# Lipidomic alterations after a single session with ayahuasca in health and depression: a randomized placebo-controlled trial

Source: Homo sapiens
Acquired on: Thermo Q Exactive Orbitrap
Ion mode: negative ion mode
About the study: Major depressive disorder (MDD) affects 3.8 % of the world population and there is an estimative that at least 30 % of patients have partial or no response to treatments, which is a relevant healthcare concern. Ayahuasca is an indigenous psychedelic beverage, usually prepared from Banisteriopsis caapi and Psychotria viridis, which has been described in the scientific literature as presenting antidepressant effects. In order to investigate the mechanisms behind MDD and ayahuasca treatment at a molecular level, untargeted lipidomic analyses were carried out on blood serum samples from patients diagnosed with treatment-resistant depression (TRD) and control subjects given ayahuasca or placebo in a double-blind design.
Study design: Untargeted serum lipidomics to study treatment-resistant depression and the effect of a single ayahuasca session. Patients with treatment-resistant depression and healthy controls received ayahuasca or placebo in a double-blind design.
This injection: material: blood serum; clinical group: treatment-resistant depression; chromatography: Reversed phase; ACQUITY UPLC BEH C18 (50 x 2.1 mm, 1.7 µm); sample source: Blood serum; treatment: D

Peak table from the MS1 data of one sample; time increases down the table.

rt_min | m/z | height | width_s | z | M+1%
0.67 | 496.8898 | 7.2e4 | 9 | - | -
0.68 | 396.9306 | 3.0e5 | 8 | 1 | 20
0.68 | 414.8866 | 2.3e5 | 11 | 1 | 31
0.68 | 224.0618 | 2.1e5 | 4 | - | -
0.68 | 148.9701 | 1.5e5 | 8 | - | -
0.68 | 276.9428 | 1.3e5 | 7 | - | -
0.68 | 255.9603 | 1.2e5 | 10 | - | -
0.68 | 543.2837 | 8.7e4 | 4 | - | -
0.70 | 474.8537 | 1.9e5 | 10 | - | -
0.70 | 376.8913 | 1.3e5 | 23 | - | -
0.70 | 147.9630 | 1.1e5 | 7 | - | -
0.70 | 256.9579 | 1.0e5 | 11 | - | -
0.70 | 418.9127 | 8.6e4 | 12 | - | -
0.70 | 181.0093 | 8.0e4 | 7 | - | -
0.71 | 140.9717 | 1.0e5 | 14 | - | -
0.71 | 405.2857 | 9.5e4 | 33 | - | -
0.72 | 140.9128 | 2.7e5 | 12 | - | -
0.72 | 142.9097 | 1.5e5 | 13 | - | -
0.74 | 254.8823 | 4.5e5 | 4 | - | -
0.74 | 167.8366 | 4.2e5 | 4 | - | -
0.74 | 140.9865 | 3.8e5 | 5 | - | -
0.74 | 181.0003 | 3.3e5 | 4 | - | -
0.74 | 203.0562 | 1.8e5 | 5 | - | -
0.74 | 260.8732 | 1.8e5 | 4 | - | -
0.74 | 259.0822 | 1.5e5 | 5 | - | -
0.74 | 376.7903 | 1.4e5 | 4 | - | -
0.74 | 183.0160 | 1.4e5 | 4 | - | -
0.74 | 199.0110 | 1.2e5 | 4 | - | -
0.74 | 384.7180 | 1.2e5 | 4 | - | -
0.74 | 354.7704 | 1.1e5 | 4 | - | -
0.74 | 229.1080 | 1.1e5 | 7 | - | -
0.74 | 112.9993 | 9.5e4 | 3 | - | -
0.74 | 343.1761 | 8.2e4 | 13 | - | -
0.74 | 185.0277 | 7.9e4 | 6 | - | -
0.75 | 236.8562 | 4.6e5 | 4 | - | -
0.75 | 176.9006 | 4.5e5 | 5 | - | -
0.75 | 156.9157 | 3.7e5 | 4 | - | -
0.75 | 425.0529 | 3.4e5 | 4 | 1 | 34
0.75 | 147.0299 | 3.2e5 | 4 | - | -
0.75 | 133.9917 | 3.0e5 | 4 | - | -
0.75 | 216.9094 | 2.7e5 | 4 | - | -
0.75 | 171.8317 | 2.5e5 | 5 | - | -
0.75 | 243.0872 | 2.5e5 | 4 | - | -
0.75 | 202.9970 | 2.0e5 | 5 | - | -
0.75 | 281.9735 | 2.0e5 | 5 | - | -
0.75 | 191.0197 | 1.9e5 | 3 | - | -
0.75 | 251.9808 | 1.9e5 | 7 | - | -
0.75 | 201.0769 | 1.8e5 | 6 | - | -
0.75 | 355.0349 | 1.8e5 | 3 | - | -
0.75 | 212.8774 | 1.8e5 | 4 | - | -
0.75 | 253.1444 | 1.7e5 | 4 | - | -
0.75 | 203.0926 | 1.6e5 | 7 | - | -
0.75 | 214.8743 | 1.6e5 | 3 | - | -
0.75 | 194.9556 | 1.5e5 | 7 | - | -
0.75 | 273.0981 | 1.5e5 | 4 | - | -
0.75 | 567.2073 | 1.5e5 | 3 | - | -
0.75 | 189.0768 | 1.5e5 | 7 | - | -
0.75 | 217.1080 | 1.4e5 | 7 | - | -
0.75 | 323.0212 | 1.4e5 | 5 | - | -
0.75 | 230.0167 | 1.4e5 | 4 | - | -
0.75 | 217.0716 | 1.4e5 | 5 | - | -
0.75 | 328.7565 | 1.3e5 | 4 | - | -
0.75 | 186.1135 | 1.3e5 | 15 | - | -
0.75 | 586.6044 | 1.3e5 | 3 | - | -
0.75 | 160.8419 | 1.2e5 | 3 | - | -
0.75 | 229.1443 | 1.2e5 | 12 | - | -
0.75 | 219.0509 | 1.0e5 | 4 | - | -
0.75 | 494.7046 | 9.3e4 | 3 | - | -
0.75 | 408.7351 | 9.2e4 | 3 | - | -
0.75 | 225.1130 | 8.8e4 | 29 | - | -
0.75 | 312.9082 | 8.3e4 | 3 | - | -
0.75 | 255.1237 | 7.4e4 | 27 | - | -
0.77 | 256.9194 | 4.5e5 | 5 | - | -
0.77 | 132.9543 | 4.5e5 | 4 | - | -
0.77 | 239.0921 | 4.4e5 | 4 | - | -
0.77 | 255.0875 | 4.4e5 | 4 | - | -
0.77 | 192.9585 | 4.4e5 | 5 | - | -
0.77 | 136.8631 | 4.3e5 | 5 | - | -
0.77 | 201.1132 | 4.3e5 | 6 | - | -
0.77 | 152.8836 | 4.2e5 | 4 | - | -
0.77 | 270.7980 | 4.2e5 | 4 | - | -
0.77 | 150.8866 | 4.0e5 | 4 | - | -
0.77 | 266.8039 | 3.7e5 | 4 | - | -
0.77 | 173.0454 | 3.5e5 | 4 | - | -
0.77 | 292.8181 | 3.5e5 | 4 | - | -
0.77 | 245.1029 | 3.3e5 | 4 | - | -
0.77 | 189.0405 | 3.1e5 | 4 | - | -
0.77 | 131.0350 | 3.0e5 | 5 | - | -
0.77 | 294.8148 | 2.8e5 | 4 | - | -
0.77 | 437.1453 | 2.6e5 | 3 | - | -
0.77 | 326.7595 | 2.6e5 | 4 | - | -
0.77 | 207.0120 | 2.3e5 | 5 | - | -
0.77 | 352.7734 | 2.2e5 | 4 | - | -
0.77 | 231.0872 | 2.1e5 | 5 | - | -
0.77 | 115.0037 | 1.9e5 | 5 | - | -
0.77 | 257.1031 | 1.8e5 | 5 | - | -
0.77 | 350.7764 | 1.7e5 | 4 | - | -
0.77 | 191.0561 | 1.7e5 | 4 | - | -
0.77 | 272.7952 | 1.6e5 | 4 | - | -
0.77 | 293.0126 | 1.6e5 | 4 | - | -
